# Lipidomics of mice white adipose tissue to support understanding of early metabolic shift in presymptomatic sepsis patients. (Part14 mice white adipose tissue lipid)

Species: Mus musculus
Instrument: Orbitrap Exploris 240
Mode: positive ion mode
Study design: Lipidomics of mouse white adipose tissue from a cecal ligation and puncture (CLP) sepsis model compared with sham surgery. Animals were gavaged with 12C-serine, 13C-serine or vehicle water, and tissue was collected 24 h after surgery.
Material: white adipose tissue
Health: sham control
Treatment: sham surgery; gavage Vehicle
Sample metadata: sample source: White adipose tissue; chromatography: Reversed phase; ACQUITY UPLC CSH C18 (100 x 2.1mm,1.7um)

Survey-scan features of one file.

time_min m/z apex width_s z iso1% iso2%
13.77 740.620 3.1e6 3 - - -
13.77 1193.314 2.8e6 4 1 60 -
13.77 738.549 2.6e6 44 - - -
13.77 603.535 2.5e6 4 1 43 -
13.77 339.289 2.2e6 5 1 28 -
13.77 659.502 1.9e6 3 1 35 -
13.77 612.592 1.7e6 7 1 47 -
13.77 889.234 1.6e6 4 1 77 84
13.77 953.303 1.5e6 3 1 86 48
13.77 1133.274 1.5e6 4 - - -
13.77 644.562 1.1e6 4 - - -
13.78 481.462 5.4e6 4 1 38 -
13.78 754.601 2.1e6 8 - - -
13.78 300.145 8.5e5 36 - - -
13.78 1114.320 7.6e5 3 1 85 -
13.79 751.587 2.7e6 5 1 59 -
13.79 1060.255 2.2e6 5 1 60 31
13.79 652.621 1.8e6 6 1 48 -
13.79 503.444 7.5e5 4 - - -
13.80 666.639 4.2e6 5 1 54 -
13.80 688.587 2.5e6 3 1 49 -
13.80 822.660 2.3e6 3 1 44 -
13.80 803.696 2.0e6 5 - - -
13.80 1058.256 2.0e6 6 1 104 -
13.80 431.316 9.4e5 3 - - -
13.80 581.514 7.6e5 10 - - -
13.80 1224.329 7.6e5 3 - - -
13.80 767.559 7.6e5 6 1 49 -
13.81 634.541 5.7e6 5 1 41 -
13.81 727.582 1.5e6 3 - - -
13.81 1328.064 1.0e6 3 1 91 52
13.81 755.560 1.0e6 4 1 34 -
13.81 205.195 9.9e5 4 - - -
13.81 639.497 9.1e5 4 - - -
13.81 594.583 7.4e5 4 - - -
13.82 203.179 4.8e6 4 1 15 -
13.82 240.269 4.3e6 4 1 21 -
13.82 598.541 4.3e6 7 1 42 -
13.82 810.682 4.2e6 4 1 53 -
13.82 790.691 4.0e6 8 1 57 -
13.82 519.477 3.6e6 3 1 32 -
13.82 605.514 3.4e6 4 1 41 -
13.82 739.585 3.1e6 5 1 53 -
13.82 1232.003 1.6e6 3 1 73 50
13.82 832.662 1.4e6 4 1 46 -
13.82 628.549 1.1e6 5 - - -
13.82 1144.221 9.6e5 3 - - -
13.82 505.462 7.5e5 3 - - -
13.82 1398.102 7.3e5 3 1 80 -
13.83 1232.273 6.7e6 6 - - -
13.83 1074.288 6.6e6 4 - - -
13.83 713.512 5.4e6 8 1 53 23
13.83 815.700 4.6e6 5 1 53 15
13.83 672.591 3.0e6 5 1 50 -
13.83 1087.161 2.2e6 3 1 86 52
13.83 799.640 1.7e6 4 - - -
13.83 905.681 1.4e6 5 1 72 -
13.83 1086.161 1.4e6 3 - - -
13.83 794.683 1.1e6 4 1 73 -
13.83 1278.222 1.0e6 4 1 92 -
13.83 1302.046 9.7e5 3 1 85 39
13.83 1142.222 7.3e5 4 1 98 -
13.85 792.708 3.6e6 4 1 54 -
13.85 741.599 3.2e6 5 1 70 29
13.85 1131.350 2.6e6 3 - - -
13.85 784.669 2.4e6 4 1 49 -
13.85 606.583 1.3e6 4 1 35 -
13.85 1264.205 1.1e6 4 1 115 -
13.85 806.648 9.1e5 4 1 47 -
13.86 789.684 2.7e6 5 - - -
13.86 624.592 1.4e6 5 1 48 -
13.86 1267.270 8.2e5 6 - - -
13.87 664.624 5.8e6 6 1 48 -
13.87 761.569 1.9e6 4 1 61 -
13.87 812.677 1.9e6 4 - - -
13.87 669.543 1.6e6 4 1 50 -
13.87 582.546 1.5e6 5 1 42 -
13.87 565.519 1.5e6 4 1 29 -
13.87 1444.383 1.2e6 3 1 125 -
13.87 768.614 1.1e6 5 - - -
13.87 777.543 8.8e5 3 - - -
13.87 850.632 7.8e5 4 - - -
13.87 647.580 7.4e5 5 - - -
13.88 708.613 5.9e6 3 1 47 27
13.88 1082.255 1.7e6 4 1 106 101
13.88 798.661 1.2e6 14 - - -
13.88 629.551 1.1e6 5 - - -
13.88 686.605 9.8e5 8 - - -
13.89 701.512 4.9e6 4 1 49 18
13.89 646.613 2.6e6 5 1 67 -
13.89 698.256 1.4e6 4 1 63 57
13.89 628.603 7.9e5 3 - - -
13.90 706.635 3.8e6 8 1 50 -
13.90 749.571 2.4e6 4 1 50 -
13.90 828.706 1.3e6 6 1 39 23
13.90 848.676 9.6e5 3 - - -
13.90 765.542 8.9e5 3 - - -
13.91 655.528 4.2e6 6 1 42 -
13.91 676.624 4.0e6 5 1 45 -
13.91 698.606 2.3e6 4 1 48 -
13.91 658.613 1.9e6 4 1 39 -
13.91 620.598 1.4e6 3 1 58 -
13.91 671.501 1.4e6 5 - - -
13.91 827.700 1.4e6 7 - - -
13.91 603.496 1.4e6 12 - - -
13.91 824.617 1.1e6 4 1 46 -
13.91 395.352 1.0e6 9 - - -
13.91 709.513 7.5e5 16 - - -
13.91 1117.332 7.5e5 3 - - -
13.91 1102.318 7.3e5 6 - - -
13.92 1074.287 6.7e6 5 1 102 97
13.92 1130.349 4.8e6 4 1 90 -
13.92 1187.308 1.7e6 3 - - -
13.92 1247.356 1.4e6 4 - - -
13.92 804.648 7.2e5 4 1 62 -
13.93 1191.316 4.8e6 4 1 99 59
13.93 1261.373 4.3e6 3 - - -
13.93 1242.275 4.3e6 3 1 111 75
13.93 1221.162 3.8e6 3 1 93 -
13.93 1118.240 2.9e6 3 1 52 -
13.93 203.086 2.9e6 6 - - -
13.93 1241.274 2.7e6 4 - - -
13.93 774.638 2.1e6 4 1 48 -
13.93 1116.244 1.9e6 3 1 111 -
13.93 268.978 1.9e6 3 - - -
13.93 1172.306 1.7e6 3 1 98 -
13.93 355.070 1.7e6 5 - - -
13.93 1134.347 1.6e6 4 1 42 -
13.93 1224.528 1.5e6 3 - - -
13.93 299.062 1.5e6 5 - - -
13.93 359.028 1.5e6 5 - - -
13.93 1268.381 1.3e6 3 - - -
13.93 589.480 1.3e6 3 - - -
13.93 1368.261 1.3e6 4 1 80 -
13.93 1311.198 1.3e6 3 1 122 84
13.93 685.436 9.2e5 5 - - -
13.93 1206.324 8.9e5 3 1 118 -
13.93 730.638 7.9e5 5 - - -
13.94 691.528 5.2e6 5 1 47 -
13.94 1134.254 4.6e6 5 1 104 103
13.94 1190.316 4.0e6 5 - - -
13.94 1138.252 2.5e6 4 1 37 -
13.94 584.525 1.9e6 4 - - -
13.94 742.635 1.6e6 5 - - -
13.94 707.500 1.5e6 7 - - -
13.94 722.528 1.5e6 13 - - -
13.94 1367.258 8.3e5 3 - - -
13.94 355.284 7.6e5 8 - - -
13.94 850.689 7.4e5 4 - - -
13.95 714.604 2.4e6 6 1 54 -
13.95 716.618 1.6e6 3 - - -
13.95 728.619 1.3e6 6 - - -
13.95 708.511 1.2e6 16 - - -
13.95 764.639 1.1e6 6 1 69 -
13.96 1238.177 5.7e6 3 1 68 -
13.96 702.603 3.4e6 5 1 55 -
13.96 240.269 2.0e6 5 - - -
13.96 907.696 1.9e6 4 1 56 -
13.96 1386.289 1.3e6 12 - - -
13.96 670.577 1.0e6 3 - - -
13.96 828.649 9.1e5 3 - - -
13.96 998.290 8.7e5 3 - - -
13.96 775.585 7.8e5 5 - - -
13.96 605.550 7.4e5 3 - - -
13.97 770.630 4.8e6 5 1 43 -
13.97 1236.176 4.0e6 3 1 109 -
13.97 564.644 3.5e6 4 1 41 -
13.97 1292.240 3.4e6 3 1 104 -
13.97 1068.366 2.9e6 3 1 74 91
13.97 607.530 2.6e6 5 1 50 -
13.97 1083.374 2.5e6 3 1 66 41
13.97 365.269 2.2e6 3 - - -
13.97 1082.372 2.1e6 3 - - -
13.97 1241.175 1.5e6 3 - - -
13.97 703.528 1.5e6 3 1 55 -
13.97 1272.033 1.4e6 3 - - -
13.97 818.225 1.3e6 4 1 70 77
13.97 826.693 1.3e6 4 - - -
13.97 1081.362 1.2e6 3 - - -
13.97 719.502 8.6e5 3 - - -
13.97 708.648 8.2e5 4 - - -
13.99 646.577 5.0e6 4 1 56 -
13.99 1236.036 3.3e6 3 1 74 -
13.99 1113.340 2.9e6 3 1 99 61
13.99 1112.339 2.4e6 4 - - -
13.99 389.305 1.7e6 4 - - -
13.99 381.300 1.7e6 5 - - -
13.99 1284.274 7.4e5 25 - - -
14.00 745.617 3.0e6 7 - - -
14.00 615.496 1.9e6 7 1 45 -
14.00 854.665 1.6e6 5 1 62 -
14.00 1325.321 1.2e6 6 - - -
14.01 860.326 5.9e6 3 - - -
14.01 861.327 5.4e6 3 1 64 38
14.01 848.676 2.6e6 3 1 48 -
14.01 1343.079 1.5e6 3 1 72 -
14.02 1450.132 3.2e6 3 1 90 -
14.02 710.666 2.3e6 4 1 60 -
14.02 1140.734 1.9e6 3 1 82 -
14.02 1204.237 1.7e6 5 1 88 79
14.02 831.695 1.6e6 4 1 60 -
14.02 1448.119 1.3e6 3 1 112 -
14.02 1218.254 1.3e6 4 1 98 90
14.02 880.681 9.2e5 7 - - -
14.03 1130.350 6.2e6 4 1 109 102
14.03 666.687 1.7e6 4 1 54 -
14.03 594.524 1.3e6 3 1 50 -
14.03 1067.644 1.1e6 3 1 89 -
14.03 718.634 1.1e6 3 1 49 -
14.03 1264.362 1.0e6 3 - - -
14.03 1118.333 8.3e5 10 - - -
14.04 593.598 3.1e6 5 1 37 -
14.04 727.527 9.1e5 3 - - -
14.04 1102.316 7.7e5 3 1 96 87
14.05 681.543 3.7e6 4 1 50 -
14.05 711.554 2.6e6 4 1 51 -
14.05 749.572 1.5e6 3 - - -
14.05 781.632 9.7e5 5 - - -
14.06 753.600 6.3e6 3 1 50 -
14.06 829.634 2.5e6 3 1 52 -
14.06 1286.270 8.2e5 4 - - -
14.07 824.675 5.7e6 3 1 54 -
14.07 692.619 5.1e6 7 1 48 -
14.07 463.451 4.4e6 5 1 41 -
14.07 1356.091 3.6e6 3 1 105 39
14.07 667.640 3.4e6 5 - - -
14.07 678.603 3.4e6 7 - - -
14.07 240.269 3.3e6 4 - - -
14.07 203.179 3.3e6 4 - - -
14.07 619.529 2.3e6 4 - - -
14.07 653.549 1.7e6 3 - - -
14.07 480.477 1.6e6 5 - - -
14.07 672.594 8.7e5 3 - - -
14.08 782.632 2.9e6 4 1 59 -
14.08 1332.225 1.0e6 7 - - -
14.08 238.099 7.8e5 95 - - -
14.09 773.642 6.2e6 4 - - -
14.09 1326.229 4.5e6 10 1 115 -
14.09 477.394 4.1e6 3 1 35 -
14.09 1448.195 1.8e6 3 - - -
14.09 1468.124 1.5e6 4 1 99 86
14.09 813.682 1.1e6 8 - - -
14.09 221.190 9.0e5 4 - - -
14.09 227.450 8.9e5 6 - - -
14.09 626.607 8.0e5 3 - - -
14.09 622.576 7.4e5 7 - - -
14.11 1172.306 6.3e6 3 1 115 -
14.11 1136.252 4.5e6 5 1 67 38
14.11 733.548 4.0e6 4 - - -
14.11 1134.256 3.4e6 5 1 100 -
14.11 203.086 2.8e6 5 - - -
14.11 586.541 2.0e6 6 - - -
14.11 733.505 1.9e6 3 - - -
14.11 733.727 1.8e6 4 - - -
14.11 1395.062 1.5e6 3 - - -
14.11 587.545 1.5e6 3 - - -
14.11 799.542 1.3e6 3 - - -
14.11 1145.270 9.0e5 6 - - -
14.11 634.612 8.9e5 5 - - -
14.12 737.711 5.2e6 3 1 43 14
14.12 1401.185 4.6e6 4 1 89 45
14.12 802.693 4.2e6 5 1 77 -
14.12 1206.295 2.8e6 3 1 109 -
14.12 1379.203 2.4e6 3 1 88 -
14.12 1265.355 1.3e6 3 1 67 -
14.12 805.556 9.6e5 6 - - -
14.13 1383.290 3.8e6 7 1 80 -
14.13 1382.291 2.1e6 9 - - -
14.13 807.727 1.8e6 9 - - -
14.13 1190.314 1.7e6 3 1 93 100
14.13 341.305 1.5e6 5 - - -
14.13 1262.355 1.3e6 3 1 103 -
14.13 723.697 1.2e6 3 - - -
14.13 569.514 7.8e5 7 - - -
14.14 680.582 2.8e6 5 1 42 -
14.14 517.460 1.4e6 5 1 48 -
14.14 918.694 1.4e6 4 1 62 -
14.14 645.544 1.2e6 4 - - -
14.14 1387.290 1.1e6 9 - - -
14.14 764.638 1.1e6 6 - - -
14.14 568.566 7.3e5 7 - - -
14.15 667.528 4.1e6 4 1 50 -
14.15 706.635 4.0e6 5 1 49 -
14.15 1181.207 3.9e6 3 - - -
14.15 660.591 3.5e6 4 1 36 -
14.15 718.635 2.9e6 3 1 48 -
14.15 690.602 2.7e6 4 - - -
14.15 678.640 2.6e6 4 1 51 -
14.15 704.618 2.5e6 4 1 72 -
14.15 683.501 1.9e6 3 1 42 -
14.15 1322.323 1.5e6 4 1 112 -
14.15 1326.321 1.1e6 13 1 45 -
14.15 711.554 1.0e6 5 - - -
14.15 725.647 8.0e5 3 - - -
14.15 1183.207 7.8e5 3 - - -
14.15 1218.254 7.6e5 3 1 100 104
14.16 786.661 5.2e6 4 1 50 -
14.16 779.559 4.2e6 4 1 50 20
14.16 880.739 3.7e6 3 1 72 -
14.16 1226.302 2.2e6 5 1 59 45
14.16 1225.302 1.6e6 5 - - -
14.16 728.617 1.3e6 4 - - -
14.16 708.511 1.2e6 6 1 60 -
14.16 1224.300 1.1e6 3 - - -
14.16 1280.363 1.1e6 5 1 120 -
14.16 852.706 1.1e6 3 - - -
14.16 866.723 1.1e6 3 - - -
14.16 833.742 9.7e5 4 - - -
14.16 888.303 9.3e5 3 1 88 90
14.16 1205.237 7.6e5 3 - - -
14.16 681.543 7.4e5 5 - - -
14.17 801.681 3.4e6 10 - - -
14.17 829.632 2.5e6 4 1 55 -
14.17 697.539 2.0e6 3 1 44 -
14.17 702.603 2.0e6 10 - - -
14.17 679.528 1.9e6 4 1 40 -
14.17 690.640 1.8e6 4 1 54 -
14.17 769.574 1.6e6 3 - - -
14.17 841.715 1.6e6 4 1 60 -
14.17 792.707 1.4e6 6 1 37 -
14.18 818.664 6.1e6 5 1 54 17
14.18 612.556 3.7e6 6 1 51 -
14.18 755.615 3.3e6 4 - - -
14.18 816.300 2.5e6 3 1 78 56
14.18 1385.288 2.0e6 8 - - -
14.18 617.512 1.7e6 5 1 41 -
14.18 691.528 1.6e6 3 - - -
14.18 812.677 1.4e6 12 - - -
14.18 761.570 1.1e6 3 - - -
14.18 533.493 9.4e5 3 - - -
14.18 771.589 8.2e5 6 - - -
14.18 808.734 7.7e5 5 - - -
14.19 749.571 3.7e6 3 1 59 -
14.19 1335.392 2.8e6 4 - - -
14.19 1067.645 2.0e6 3 1 79 -
14.19 1140.732 2.0e6 3 1 81 39
14.19 984.743 1.8e6 6 1 61 -
14.19 595.530 1.1e6 5 - - -
14.19 765.543 9.8e5 3 - - -
14.20 1336.399 6.5e6 4 1 130 -
14.20 1322.396 5.3e6 5 1 121 -
14.20 1315.294 2.7e6 4 1 105 107
14.20 1296.566 2.5e6 3 1 71 -
14.20 1294.164 2.4e6 3 - - -
14.20 1297.161 2.2e6 3 - - -
14.20 1294.565 1.8e6 3 - - -
14.20 1297.203 1.5e6 3 - - -
14.20 299.062 1.1e6 3 - - -
14.20 1321.377 1.0e6 5 - - -
14.20 1260.326 1.0e6 3 1 110 -
14.21 779.617 2.3e6 4 1 55 -
14.21 870.695 2.2e6 5 1 56 -
14.21 837.682 1.6e6 5 - - -
14.21 359.028 8.3e5 3 - - -
14.22 621.545 4.6e6 3 1 40 -
14.22 379.284 2.3e6 5 - - -
14.22 1264.067 2.1e6 3 1 79 -
14.22 920.710 9.2e5 5 - - -
14.22 1356.321 7.2e5 8 - - -
14.24 1320.090 3.6e6 3 1 75 41
14.24 830.725 2.6e6 10 1 76 -
14.24 874.652 1.8e6 6 1 64 -
14.24 708.650 1.1e6 5 - - -
14.25 1296.097 3.5e6 3 1 86 45
14.25 1216.065 3.4e6 3 1 78 -
14.25 1240.065 2.5e6 3 1 92 -
14.25 1376.117 2.2e6 3 1 109 -
14.25 782.630 1.9e6 5 - - -
14.25 850.674 1.6e6 3 1 60 -
14.25 597.545 1.5e6 3 1 62 -
14.25 313.274 1.4e6 3 - - -
14.25 439.378 1.3e6 3 - - -
14.25 810.683 8.7e5 3 - - -
14.26 828.693 6.7e6 4 1 53 -
14.26 635.501 2.3e6 3 1 44 -
14.26 761.639 2.0e6 3 - - -
14.26 341.305 1.7e6 3 - - -
14.26 832.738 1.4e6 10 - - -
14.26 687.513 8.6e5 4 - - -
14.27 894.695 6.3e6 5 1 60 20
14.27 647.459 4.0e6 4 1 46 -
14.27 902.795 3.6e6 3 1 69 27
14.27 700.588 1.8e6 5 1 48 -
14.27 629.565 1.8e6 3 1 48 -
14.27 1428.150 9.9e5 3 - - -
14.27 958.858 7.8e5 3 - - -
14.27 735.654 7.6e5 5 - - -
14.27 611.555 7.5e5 3 - - -
14.28 1057.276 6.5e6 4 1 91 56
14.28 1056.276 6.1e6 4 - - -
14.28 1266.260 3.9e6 6 1 119 -
14.28 907.752 1.0e6 4 - - -
14.28 625.559 8.6e5 7 - - -
14.29 1119.242 5.2e6 7 - - -
14.29 1121.243 1.6e6 7 - - -
14.29 781.630 1.1e6 13 - - -
14.29 1113.340 1.0e6 5 - - -
14.29 1122.349 9.3e5 3 - - -
14.29 1112.340 8.8e5 4 - - -
14.29 805.632 8.0e5 5 1 75 -
